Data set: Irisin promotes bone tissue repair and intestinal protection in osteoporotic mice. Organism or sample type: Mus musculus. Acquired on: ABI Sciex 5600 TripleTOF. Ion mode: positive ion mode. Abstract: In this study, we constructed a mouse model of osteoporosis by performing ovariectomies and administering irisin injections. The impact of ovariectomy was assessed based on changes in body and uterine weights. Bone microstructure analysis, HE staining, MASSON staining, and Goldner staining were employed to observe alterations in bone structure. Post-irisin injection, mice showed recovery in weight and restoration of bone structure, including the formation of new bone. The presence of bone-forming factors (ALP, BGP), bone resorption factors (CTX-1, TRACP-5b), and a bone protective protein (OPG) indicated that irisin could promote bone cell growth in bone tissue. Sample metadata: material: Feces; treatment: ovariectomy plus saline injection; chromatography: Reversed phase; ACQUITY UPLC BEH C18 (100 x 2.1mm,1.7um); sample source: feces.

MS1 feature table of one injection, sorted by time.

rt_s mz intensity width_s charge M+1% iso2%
374 331.2842 1.8e6 7 - - -
374 281.2473 9.5e5 10 - - -
375 507.3906 1.3e6 6 - - -
375 363.2528 1.2e6 8 - - -
376 279.7860 1.2e6 12 - - -
376 616.3459 5.3e6 8 1 30 8
376 256.3000 3.4e6 6 1 20 -
376 437.3417 2.2e6 6 1 42 -
376 391.2457 1.2e6 15 - - -
376 464.8029 7.5e5 3 - - -
377 81.0705 6.5e6 164 - - -
377 439.3210 4.3e6 6 1 26 -
377 417.2962 2.3e6 6 1 20 -
377 455.3521 2.2e6 6 1 38 -
377 309.6824 1.7e6 6 2 38 -
377 411.3262 1.4e6 8 - - -
377 211.2085 1.1e6 13 3 48 -
377 369.2424 9.7e5 7 - - -
377 352.2568 7.1e5 15 - - -
378 363.3368 3.7e6 5 1 23 -
378 200.2009 1.4e6 11 - - -
378 111.5218 9.5e5 6 - - -
379 99.5315 2.9e6 88 - - -
379 270.3156 2.2e6 13 1 21 -
379 399.3262 1.5e6 22 1 27 -
379 473.3626 8.1e5 7 - - -
380 369.2637 9.7e5 18 - - -
380 466.3356 3.9e6 6 1 35 -
380 454.3287 1.5e6 8 1 23 -
380 546.3427 7.1e5 6 - - -
381 110.5219 1.4e6 10 - - -
381 459.3114 1.0e6 7 - - -
382 374.3265 8.5e5 7 - - -
383 414.3577 5.4e6 5 1 30 -
383 410.2330 3.8e6 4 1 24 -
383 385.3103 8.2e5 5 - - -
383 333.3267 7.3e5 10 - - -
383 291.1955 7.1e5 10 - - -
384 394.2778 1.4e6 5 1 30 -
384 111.5221 1.1e6 9 - - -
385 277.2164 2.2e6 11 1 22 -
385 424.2826 2.1e6 6 1 18 -
385 94.0455 1.6e6 83 - - -
385 97.5148 8.4e5 76 - - -
385 586.3351 8.0e5 8 - - -
385 321.2426 7.5e5 28 - - -
385 342.3370 7.5e5 6 - - -
386 452.2775 5.1e6 6 1 20 -
386 110.5220 1.4e6 6 - - -
387 421.3467 1.9e6 5 1 34 -
387 568.3405 1.1e6 8 1 36 -
388 425.3053 2.5e6 7 1 31 -
388 508.3765 1.2e6 29 - - -
390 371.2947 2.2e6 8 1 30 -
390 255.2321 6.3e6 7 1 16 -
390 452.3737 1.7e6 6 1 26 -
390 237.2214 1.6e6 9 - - -
390 189.1275 1.2e6 15 - - -
390 429.3369 9.8e5 14 - - -
391 81.5211 4.8e6 106 - - -
392 544.3398 5.8e6 6 1 27 -
392 329.2688 5.1e6 8 1 19 -
392 89.5072 3.4e6 129 - - -
392 478.3296 2.4e6 9 1 30 -
392 642.3615 1.9e6 11 1 40 -
392 402.3946 1.0e6 5 - - -
392 462.2980 3.2e6 6 1 28 -
392 113.9639 1.6e6 84 - - -
393 600.3509 5.0e6 10 1 35 7
393 473.3269 3.9e6 6 1 30 -
393 440.4100 7.2e5 5 - - -
394 311.2582 1.7e6 7 - - -
394 110.5220 1.4e6 8 - - -
395 314.3418 7.2e6 6 1 22 -
395 371.2584 2.6e6 11 1 31 -
396 102.5358 1.8e6 66 - - -
396 279.6471 9.8e5 7 - - -
397 459.3480 7.7e5 15 - - -
397 368.3525 7.7e5 6 - - -
397 504.3081 7.7e5 9 - - -
398 267.1371 2.1e6 6 2 25 -
398 526.3142 2.0e6 44 - - -
398 436.2823 8.7e5 6 - - -
399 275.1226 1.5e6 5 - - -
399 401.3419 1.3e6 8 1 29 -
399 453.3004 1.3e6 7 - - -
400 485.3262 1.0e6 8 1 34 -
401 336.3010 1.2e6 6 - - -
401 122.5472 1.0e6 108 - - -
401 177.1639 3.2e6 6 1 14 -
402 480.3450 1.9e6 13 1 30 -
402 471.3471 1.6e6 6 1 32 -
402 301.2525 1.3e6 6 - - -
402 421.3102 9.4e5 8 - - -
402 356.3525 9.0e5 6 - - -
402 91.0280 7.8e5 85 - - -
403 478.2929 3.9e6 8 1 26 -
403 431.3122 2.9e6 7 1 22 -
404 303.2320 1.7e6 45 - - -
404 191.0855 8.4e5 6 - - -
